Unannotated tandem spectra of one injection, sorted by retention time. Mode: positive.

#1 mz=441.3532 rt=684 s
# peak_mz	Relative %
441.3555	100
311.2986	3
168.0285	3
180.9899	3
188.9995	3
191.0017	3
147.9218	3
329.0954	3
172.0051	3
225.0626	3
315.7712	3
198.0138	3
439.3307	3
157.0132	2
183.0796	2
156.0271	2
328.8184	2
188.9046	2
210.1279	2
213.9362	2
260.2128	2
389.0006	2
145.0046	2
198.9956	2
228.0398	2
175.9918	2
182.0919	2
198.0322	2

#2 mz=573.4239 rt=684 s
# peak_mz	Relative %
277.2108	100
313.2903	87
571.3043	83
290.2504	79
233.2027	68
441.2782	64
160.9773	57
147.0901	56
288.9307	55
571.4766	52
298.7709	51
153.0234	50
259.1344	50
389.8303	50
429.2473	50
506.8664	50
216.0250	49
154.9839	48
158.8758	48
155.1078	47
159.1225	47
189.8114	47
228.0977	47
228.1933	47
163.1295	46
333.9357	46
222.2229	45
301.1236	45

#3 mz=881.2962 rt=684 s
# peak_mz	Relative %
471.1046	100
473.1013	79
472.1049	23
172.1157	20
474.1150	15
475.1068	9

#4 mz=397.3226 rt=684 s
# peak_mz	Relative %
145.0105	100
184.0751	84
200.8777	83
169.0314	76
210.0699	74
162.9939	71
202.0859	71
357.7497	71
236.9780	70
395.3333	69
302.9094	64
193.0603	63
256.0177	61
166.9864	60
187.0295	60
262.0559	60
205.0280	56
210.9116	56
170.0239	54
182.0177	53
207.0340	51
249.0272	51
199.0023	50
309.2921	50
159.0173	47
177.1155	47
268.9747	46
173.1242	44

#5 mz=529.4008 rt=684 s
# peak_mz	Relative %
529.4006	100
211.2133	4
223.0559	4
334.9206	4
527.2855	4
401.1644	4
394.7650	4
247.8451	4
249.1496	4
296.9254	4
527.3566	4
202.0314	4
318.3023	4
469.3599	4
177.1068	3
512.2952	3
250.1742	3
215.8498	3
273.2089	3
326.0828	3
373.0488	3
218.9588	3
463.2836	3
229.0468	3
383.4175	3
527.4391	3
273.7859	3
415.1241	2

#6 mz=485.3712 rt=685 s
# peak_mz	Relative %
483.3764	100
403.8620	80
337.9300	74
154.0123	70
282.0526	70
171.0143	68
250.1089	68
277.2142	68
221.8334	65
441.7015	65
305.1519	64
155.0158	58
267.1119	57
475.3199	55
184.0365	54
297.7486	53
198.0432	51
202.0465	51
205.1262	51
283.2642	50
313.2762	50
162.9919	49
200.8751	49
170.0123	47
175.1266	47
207.0458	47
213.0140	46
297.7845	46

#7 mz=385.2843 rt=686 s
# peak_mz	Relative %
385.2900	100
174.0019	11
201.9413	10
170.0136	8
317.2466	6
159.0744	5
165.1656	5
171.1010	5
157.0103	5
203.8675	5
324.3224	5
383.3032	5
178.0424	5
178.0009	4
188.0182	4
353.1755	4
179.9492	4
184.0027	4
168.8962	4
168.9847	4
236.0989	4
226.0779	4
383.3301	4
239.0368	4
208.0764	4
351.1991	4
172.1234	3
271.1559	3

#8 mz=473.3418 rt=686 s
# peak_mz	Relative %
172.1153	100
473.3440	68
173.1215	14
174.1122	5
471.3518	4

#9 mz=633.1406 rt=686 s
# peak_mz	Relative %
633.1478	100
357.0731	23
223.0614	22
268.9978	17
283.0579	16
355.0794	13
326.1046	12
299.0764	11
210.0187	11
209.0249	11
287.0065	10
631.4712	10
225.0591	10
330.9015	10
631.5425	10
371.1516	10
501.4192	10
356.0557	9
372.1406	9
192.9963	9
222.0658	9
265.1828	9
359.0710	9
361.0333	9
270.0067	9
524.5472	9
211.0381	9
212.0126	9

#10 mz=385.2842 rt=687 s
# peak_mz	Relative %
201.9429	100
324.3172	90
167.0470	80
162.9293	70
294.3054	68
174.0031	61
383.3126	55
150.9505	52
172.1095	51
184.0300	50
184.9428	50
200.0071	49
208.9365	48
206.0626	47
292.7289	47
211.9339	46
170.9358	45
233.9175	45
367.9032	44
216.0698	43
150.9756	42
176.0065	41
178.9886	41
324.3525	41
154.0451	40
162.9091	40

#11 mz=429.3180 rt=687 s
# peak_mz	Relative %
429.3178	100
311.2946	17
167.1017	4
189.0172	3
427.3105	2
312.2925	2
427.3647	2
301.1420	2
309.2775	2
257.1033	2
187.0358	2
185.0151	2
149.0910	2
171.0061	2
310.2910	2
315.1193	2
183.0184	2
183.0436	2
311.3434	1
152.9733	1
171.1211	1
334.2534	1
298.1486	1
145.9767	1
209.0352	1
155.0120	1
190.9966	1
167.0165	1

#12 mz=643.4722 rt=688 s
# peak_mz	Relative %
643.4807	100
641.4036	7
471.1122	5
335.3321	5
172.1121	4
640.4069	4
283.2635	4
352.2684	3
641.9294	3
158.9652	3
438.3043	3
641.4838	3
318.2419	3
184.0224	3
258.8845	3
348.2072	3
169.9869	3
329.2389	3
335.3920	3
640.8258	3
409.3555	2
237.2499	2
154.1459	2
157.1074	2
175.1393	2
147.1184	2
270.8420	2
336.3670	2

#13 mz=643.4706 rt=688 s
# peak_mz	Relative %
643.4756	100
312.2809	5
640.4256	4
568.4944	4
498.7381	4
233.1309	3
329.0144	3
399.2231	3
364.7511	3
447.3116	3
438.7826	3
205.1111	3
249.9138	3
302.9301	3
253.7741	3
203.0844	3
267.8118	3
529.3242	3
533.7349	3
145.1037	3
153.0905	3
307.3373	3
343.0066	3
377.0032	3
411.0037	3
209.1933	2
246.0473	2
289.1251	2

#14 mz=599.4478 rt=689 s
# peak_mz	Relative %
599.4479	100
597.3329	5
597.3044	4
597.3909	4
269.2492	3
229.9996	3
160.0812	3
161.1149	3
195.1235	3
354.9698	3
597.6621	3
295.0083	3
149.0498	3
204.0938	3
157.0005	3
215.1160	3
239.1485	3
295.0845	3
576.3576	3
287.0247	3
318.2521	3
264.2715	2
157.1297	2
224.0684	2
342.9915	2
274.2902	2
176.9912	2
389.9807	2

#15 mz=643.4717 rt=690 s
# peak_mz	Relative %
643.4719	100
641.3608	18
438.2950	14
503.3931	11
172.1160	10
155.0820	9
441.2525	9
358.0958	9
255.2366	9
641.4122	9
282.2809	9
360.0555	9
495.3090	9
260.1222	9
283.2679	9
328.2433	9
150.9765	8
335.3462	8
210.0338	8
232.0881	8
225.8367	7
157.1066	7
359.7271	7
558.2902	7
563.3978	7
168.1601	7
286.2723	7
462.7123	7

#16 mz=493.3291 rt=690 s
# peak_mz	Relative %
318.7935	100
336.7965	56
172.8635	51
319.7960	46
363.7794	41
426.7978	31
226.8947	29
387.3456	25
171.8703	25
230.1597	24
201.8686	23
336.8937	23
180.8867	23
394.1868	22
408.7957	22
318.1936	22
414.3356	22
166.0641	21
283.1885	21
201.8125	21
214.1579	21
290.8084	21
212.2333	20
388.7246	20
426.8546	20
170.1186	19
217.8042	19
243.1124	19

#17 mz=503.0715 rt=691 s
# peak_mz	Relative %
172.1159	100
501.3865	31
173.1176	6
316.2361	5
174.1151	5
173.0583	5
419.8963	5
227.0221	4
408.0682	4
218.0948	4

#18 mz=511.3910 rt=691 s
# peak_mz	Relative %
511.3954	100
283.2601	10
256.2615	7
172.1140	4
228.2328	3
472.1176	3
509.3621	3
228.8787	2
509.3055	2
195.1271	2
408.7896	2
190.1855	2
252.8624	2
440.2131	2
154.9636	2
177.1104	2
182.1239	2
243.0242	2
311.2919	2
186.0160	2
414.2796	2
217.8302	2
229.2262	2
268.9771	2
198.8694	1
426.7952	1
509.5786	1
426.8430	1

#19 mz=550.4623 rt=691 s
# peak_mz	Relative %
339.1204	100
233.1039	76
298.3474	69
333.8497	60
487.7498	59
548.6302	57
391.7229	56
419.3288	55
200.8607	54
232.9960	54
418.7818	54
461.1247	54
377.7905	52
171.0846	51
304.2603	49
336.2498	49
173.1120	48
364.7559	48
443.2693	48
349.1663	47
395.1122	47
183.8929	44
246.0794	44
293.7876	43
380.7245	40
292.2253	39
210.1178	38
337.1127	38

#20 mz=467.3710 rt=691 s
# peak_mz	Relative %
467.3695	100
172.1146	18
241.0987	2
205.0211	2
268.0163	2
340.2239	2
465.2607	2
184.0707	2
233.0558	2
211.1789	2
146.0976	2
170.1236	2
228.8779	2
321.2943	2
226.9642	1
218.9920	1
263.0361	1
297.0582	1
331.2195	1
423.3842	1
465.3648	1
431.8106	1
155.0335	1
160.1009	1
185.9866	1
201.9991	1
226.0203	1
246.9382	1

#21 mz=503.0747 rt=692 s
# peak_mz	Relative %
172.1143	100
501.3827	56
173.1266	7
161.0351	7
211.2067	6
246.1892	6
358.9584	5
330.8495	5
211.1090	4
333.9587	4
501.4569	4

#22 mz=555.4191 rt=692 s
# peak_mz	Relative %
555.4218	100
552.6313	4
553.3060	3
149.1604	2
318.3320	2
553.3555	2
505.1441	2
204.0998	2
223.9123	2
295.1774	2
514.1504	2
369.1072	2
266.9981	2
314.1920	2
464.2509	2
397.1180	2
399.0428	2
200.1481	2
407.7672	2
232.1837	2
444.8766	2
209.0425	1
156.1519	1
390.0763	1
178.8896	1
515.7079	1
193.8460	1
332.1456	1

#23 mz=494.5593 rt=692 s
# peak_mz	Relative %
494.5665	100
318.7857	10
379.7881	6
201.8666	5
251.8188	5
184.0390	5
274.7963	5
189.0130	5
273.7933	4
280.8682	4
291.8152	4
426.9796	4
334.8325	4
319.7889	4
170.1089	4
233.1017	4
381.8254	4
408.7888	4
296.8802	4
158.8764	4
301.1568	4
180.9004	3
263.1059	3
316.9812	3
178.1240	3
205.9916	3
381.7928	3
393.8214	3

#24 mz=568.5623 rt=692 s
# peak_mz	Relative %
284.2959	100
568.5605	86
311.2948	58
283.2611	31
312.3235	29
311.3351	18
285.3034	15
256.2589	11
313.3441	11
172.1293	7
158.0019	7
297.9287	6
309.2734	6
311.1343	6
316.8316	6
566.4067	6
285.3378	6
313.3851	5
357.2798	5
362.8546	5
275.1378	5
340.3456	5
230.0297	5
388.2377	5
239.0644	5
299.3381	5
199.0482	5
232.1104	5

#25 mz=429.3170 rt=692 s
# peak_mz	Relative %
429.3172	100
311.2954	13
189.0183	7
185.0100	5
312.3047	3
302.1472	3
172.0226	3
169.0269	2
301.1577	2
316.1157	2
315.1255	2
176.0868	2
301.2512	2
427.3514	2
157.9856	2
260.1471	2
158.9604	2
193.0100	2
199.1633	2
202.0667	2
237.9821	2
167.0361	2
313.1946	2
427.2734	2
163.0201	2
250.0567	2
405.1683	2
326.3109	1

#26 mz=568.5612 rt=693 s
# peak_mz	Relative %
284.2932	100
311.2926	65
312.3193	33
283.2684	22
285.3017	18
313.3266	10
311.3502	6
170.0992	5
256.2634	5
258.2929	5
380.1307	5
270.0775	4

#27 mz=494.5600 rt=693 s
# peak_mz	Relative %
494.5665	100
318.7885	8
273.7893	4
270.3109	4
408.7928	3
144.8686	3
203.0331	3
199.7987	3
491.2687	3
209.0953	3
424.8280	3
149.0203	3
157.0232	2
172.8515	2
324.9151	2
145.0761	2
187.0900	2
233.8436	2
492.5456	2
174.8744	2
179.8712	2
199.0524	2
381.8214	2
408.8237	2
395.8279	2
217.7956	2
228.7948	2
372.0618	2

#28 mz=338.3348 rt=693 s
# peak_mz	Relative %
256.2625	100
257.2771	16
234.9019	10
205.0577	9
282.1651	8
295.2453	8
181.0844	8
144.9980	8
148.9727	8
251.2270	8
161.1050	8
225.9014	8
194.8753	7
186.8707	7
248.2465	7
159.1216	7
207.0152	7
182.1762	7
150.1278	6
164.8703	6
173.0381	6
214.2081	6
240.2675	6
336.2263	6
160.0080	6
182.8929	6
227.0531	6
296.3089	6

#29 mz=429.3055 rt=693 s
# peak_mz	Relative %
311.2899	100
427.3745	29
427.3361	23
427.2389	20
315.1172	17
227.2046	15
182.9991	15
252.8812	15
309.2855	15
342.2261	15
167.0246	14
158.9639	14
158.0069	13
189.0127	13
226.9482	12
278.8769	12
320.1323	12
167.1018	12
312.2943	12
146.9919	12
173.0181	12
296.8803	11
184.8527	11
190.0177	11
244.0863	11
187.0338	11
187.9931	11
217.0567	11

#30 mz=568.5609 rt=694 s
# peak_mz	Relative %
284.2953	100
568.5605	78
311.2942	67
312.3233	39
283.2651	24
285.2980	20
313.3361	10
256.2672	8
302.3033	6
283.3015	6
311.3550	6
286.2910	5
172.1169	5

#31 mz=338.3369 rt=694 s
# peak_mz	Relative %
256.2630	100
256.2975	22
257.2634	17
204.9027	14
157.9969	13
177.0119	13
257.0643	12
241.0504	12
184.0223	12
338.3394	11
217.8728	11
189.0227	10
155.1557	10
186.0181	9
189.0015	9
273.0538	9
179.1461	8
168.0620	8
209.0136	8
273.1084	8
150.1356	8
187.0348	8
212.2374	8
330.3731	8
150.9947	7
277.1832	7
170.0007	7
189.0795	7

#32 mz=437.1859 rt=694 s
# peak_mz	Relative %
303.1308	100
435.2413	74
435.2785	73
351.2061	61
229.1454	41
285.1845	41
187.0606	39
179.0699	39
195.0715	39
149.0216	38
397.2208	38
193.1443	37
339.2508	37
157.0888	35
223.0967	35
207.0129	34
287.1647	34
388.9794	34
184.1066	32
234.1018	32
339.7811	31
196.8158	31
219.0631	31
246.8968	30
254.0993	30
308.2053	30
153.9734	29
157.9878	29

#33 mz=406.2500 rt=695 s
# peak_mz	Relative %
406.2524	100
196.1117	19
197.1137	8
180.0776	7
178.0766	7
181.0883	6
178.1151	6
179.0820	5
316.1700	4
182.0526	4
199.0932	3
335.1854	3
166.0833	3
283.0734	3
295.9844	3
194.1000	3
156.9755	3
172.1153	3
231.0529	3
247.0604	3
193.0843	3
227.0422	3
363.2198	2
390.2258	2
236.1597	2
145.0950	2
147.0016	2
150.0984	2

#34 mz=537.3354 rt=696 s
# peak_mz	Relative %
537.3395	100
256.2679	11
318.7927	9
363.8037	8
408.7893	7
381.7995	6
190.8725	5
172.8650	5
311.2953	4
336.8098	4
200.8723	3
244.7820	3
283.2592	3
426.7991	3
535.3553	3
246.8092	3
218.8718	3
173.8688	3
298.8678	3
217.8074	3
188.8693	3
291.8041	3
382.8625	3
163.9363	3
425.2241	3
284.2907	2
535.3882	2
333.1921	2

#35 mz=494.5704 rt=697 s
# peak_mz	Relative %
494.5637	100
318.7969	10
172.8597	5
336.8047	4
381.1900	4
274.8073	3
202.8153	3
406.8251	3
200.8632	2
262.8499	2
305.2025	2
170.8695	2
242.2841	2
287.1462	2
212.1514	2
408.7838	2
190.8612	2
185.0049	2
298.3419	2
437.1898	2
146.8889	2
208.1251	2
267.0957	2
271.2374	2
263.0972	2
190.8808	2
233.7984	2
240.9075	2

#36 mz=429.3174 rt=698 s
# peak_mz	Relative %
429.3192	100
311.2882	10
189.0148	3
427.3573	3
315.1162	3
427.3176	3
427.2320	2
312.2915	2
312.3258	2
301.1443	2
154.0018	2
309.2787	2
233.0462	2
233.1318	2
217.0531	2
192.8689	1
246.0736	1
207.0972	1
144.9711	1
187.0075	1
263.1334	1
296.7797	1
322.9697	1
167.1036	1
263.0771	1
349.1762	1
178.9808	1
217.1510	1

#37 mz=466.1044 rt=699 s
# peak_mz	Relative %
172.1163	100
205.0110	51
219.0184	42
215.0024	37
261.0661	25
263.0321	24
229.0495	24
281.0377	23
256.0363	21
228.0290	18
464.3265	18
265.0254	18
206.0141	17
207.0036	17
248.0526	17
220.0282	16
230.0574	15
233.0358	15
357.1888	15
463.2984	14
173.1139	14
221.0212	14
231.0135	14
268.1253	13
202.0443	12
247.0723	12
220.9931	11
315.1160	11

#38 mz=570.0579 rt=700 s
# peak_mz	Relative %
172.1180	100
284.2925	70
311.2922	59
283.2690	40
285.2958	36
471.9796	35
529.0324	32
549.0461	32
473.9637	31
547.0601	31
531.0382	29
561.0625	26
563.0549	24
433.1272	21
312.3299	21
474.0182	18
549.1191	14
548.0658	12
551.0354	11
211.8573	10
284.3527	9
312.3895	9
529.1765	9
323.9305	9
564.0615	9
451.1251	8
532.0641	8
168.8929	8

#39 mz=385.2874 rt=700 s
# peak_mz	Relative %
324.3237	100
211.9426	43
338.3658	34
153.0243	32
201.9397	32
175.0177	31
297.1609	30
184.0182	30
199.8671	30
154.9840	28
188.1481	28
294.3262	28
167.9896	27
204.0272	26
223.0891	26
261.1366	26
162.9495	25
185.0371	25
236.0405	25
159.9940	24
285.1627	24
370.3065	24
188.0134	23
233.1804	23
241.9760	23
255.2315	23
186.0664	22
200.0521	22

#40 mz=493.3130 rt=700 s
# peak_mz	Relative %
493.3116	100
318.7869	5
319.2466	3
491.3583	3
190.8751	3
156.0770	3
158.0072	3
319.7958	3
408.7871	2
336.7999	2
363.7928	2
217.9322	2
290.7903	2
381.1804	2
320.1812	2
352.9576	2
477.2525	2
174.8813	2
239.1625	2
172.1118	2
354.9139	2
389.7261	2
491.2995	2
184.0459	2
215.1266	2
256.8328	2
315.0641	2
318.8207	2

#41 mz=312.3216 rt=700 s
# peak_mz	Relative %
312.3254	100
161.1019	28
146.0762	11
270.2696	10
211.9950	9
158.1592	9
168.8778	8
215.0273	8
268.2626	8
284.2842	8
165.9869	8
172.0072	7
153.0210	7
155.1003	7
270.3259	7
186.1925	6
248.2260	6
246.0561	6
257.2687	6
147.1153	6
214.0679	6
201.8116	6
149.0970	6
185.8821	6
212.8816	6
267.0509	6
181.0036	5
167.1463	5

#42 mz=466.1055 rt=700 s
# peak_mz	Relative %
172.1141	100
205.0062	51
219.0279	25
215.0004	20
231.0365	20
230.0415	18
206.0152	18
278.0299	17
173.1168	16
217.0006	16
229.0306	15
233.0389	14
186.9958	14
464.3315	14
199.9800	14
200.0303	13
248.0541	13
265.0256	13
276.0408	13
256.0422	13
281.0663	13
178.9672	12
298.1322	12
164.9571	12
207.0027	12
220.0339	12
359.1816	12
318.2442	12

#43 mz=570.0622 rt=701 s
# peak_mz	Relative %
284.2954	100
549.0668	79
172.1172	69
311.2932	63
471.9730	63
547.0467	60
473.9634	59
529.0328	47
312.3178	45
532.0433	38
283.2586	32
531.0500	29
283.2818	29
474.9877	23
561.0638	23
565.0621	22
234.0448	21
285.2972	21
548.0557	20
180.8509	20
547.1129	19
232.0341	18
252.0371	18
190.0171	18
325.9554	18
173.1129	16
313.3572	16
472.9742	16

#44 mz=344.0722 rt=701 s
# peak_mz	Relative %
228.0360	100
256.0404	86
246.0461	82
230.0273	44
200.0070	42
298.0413	39
178.0165	35
258.0387	34
218.0102	30
318.0377	29
226.0128	27
203.9960	27
280.0346	25
206.0086	22
180.0311	22
248.0386	21
194.0466	21
201.9945	20
182.0513	20
171.9694	19
247.0462	19
262.0570	19
199.9781	18
177.9903	18
290.0238	17
300.0360	17
213.9942	17
244.0281	17

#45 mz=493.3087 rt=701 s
# peak_mz	Relative %
493.3116	100
336.8058	4
172.8612	3
318.8062	3
279.1915	3
316.8003	2
217.8119	2
363.7921	2
208.8870	2
173.8647	2
199.7998	2
318.2784	2
477.2375	2
190.8826	2
290.1323	2
408.7926	2
440.8259	2
204.0493	2
171.8782	1
179.0839	1
198.1412	1
400.1065	1
156.0709	1
174.0717	1
359.2067	1
193.8945	1
158.9889	1
491.3293	1

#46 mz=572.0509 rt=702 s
# peak_mz	Relative %
172.1168	100
549.0457	47
471.9717	41
473.9760	40
547.0458	34
563.0504	34
569.5684	30
529.0392	29
531.0455	29
550.0435	28
313.3211	19
561.0493	17
312.3171	17
551.0624	16
548.0716	16
563.0904	15
172.1465	14
173.1208	14
170.1006	13
411.0390	13
189.8692	13
284.2904	12
548.1069	11
533.0474	11
472.0119	11
476.9629	10
302.9241	10
437.2082	9

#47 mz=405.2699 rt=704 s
# peak_mz	Relative %
196.1128	100
180.0795	80
178.0753	76
152.0642	54
395.2639	43
181.0854	36
197.1132	35
179.0838	33
188.0168	30
149.0308	30
174.1245	28
158.0066	27
165.0678	27
213.1043	26
211.1803	24
293.1361	24
176.0580	21
198.0586	19
240.2730	19
185.1537	19
146.9714	19
170.0122	18
199.1698	18
200.9687	18
149.9908	18
166.0728	18
167.0727	17
275.1154	17

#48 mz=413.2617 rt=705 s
# peak_mz	Relative %
411.2919	100
301.1316	78
226.9511	64
189.0146	52
159.1163	51
170.0444	46
339.2099	44
145.0893	43
159.0114	42
233.0707	41
161.1115	40
172.0127	40
258.2671	39
353.2052	39
174.9914	38
261.0737	35
184.0165	35
201.0078	35
185.0243	34
147.0803	33
170.0049	33
177.1077	33
334.8113	33
156.1706	32
221.0392	32
210.9889	31
145.9631	31
172.1131	31

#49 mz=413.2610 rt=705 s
# peak_mz	Relative %
301.1427	100
189.0148	69
302.1543	53
171.0069	49
158.0129	47
172.1200	40
153.0047	38
175.9975	36
242.0579	30
199.1347	29
186.0348	28
303.1382	27
185.0310	24
242.9208	24
358.2719	24
206.9952	23
190.9407	21
212.0664	21
410.4640	21
166.1049	21
185.9899	20
187.0235	20
340.3518	20
171.1084	20
252.9202	20
202.0457	19
214.0496	19
201.0327	18

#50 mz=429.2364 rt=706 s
# peak_mz	Relative %
427.2463	100
427.3322	23
311.2971	18
429.2390	17
301.1446	17
315.1222	11
340.1819	11
226.9518	9
203.1287	9
312.3063	8
302.1693	6
176.0034	6
397.2527	6
427.3883	6
389.0117	5
233.2413	5
323.9619	5
158.9674	5
358.1925	5
387.0242	5
157.0172	5
204.9812	5
302.1360	5
339.1739	5
412.2983	5
397.1373	4
317.1350	4
302.2517	4

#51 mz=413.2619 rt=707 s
# peak_mz	Relative %
189.0173	100
172.1201	61
301.1443	49
153.1255	45
188.0226	34
203.0342	33
297.2828	33
189.0412	32
157.0101	32
196.8858	29
205.0207	29
402.3156	28
195.0803	28
159.0068	27
258.0334	27
146.0958	26
184.0209	26
263.0771	26
192.0193	26
218.0161	26
411.3626	26
174.1256	25
155.0135	25
247.2079	25
169.0341	23
201.0177	23
208.1748	23
150.9936	23

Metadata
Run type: blank
Data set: 20200311 Pseudomonas psychrophila sp JB418 MS2
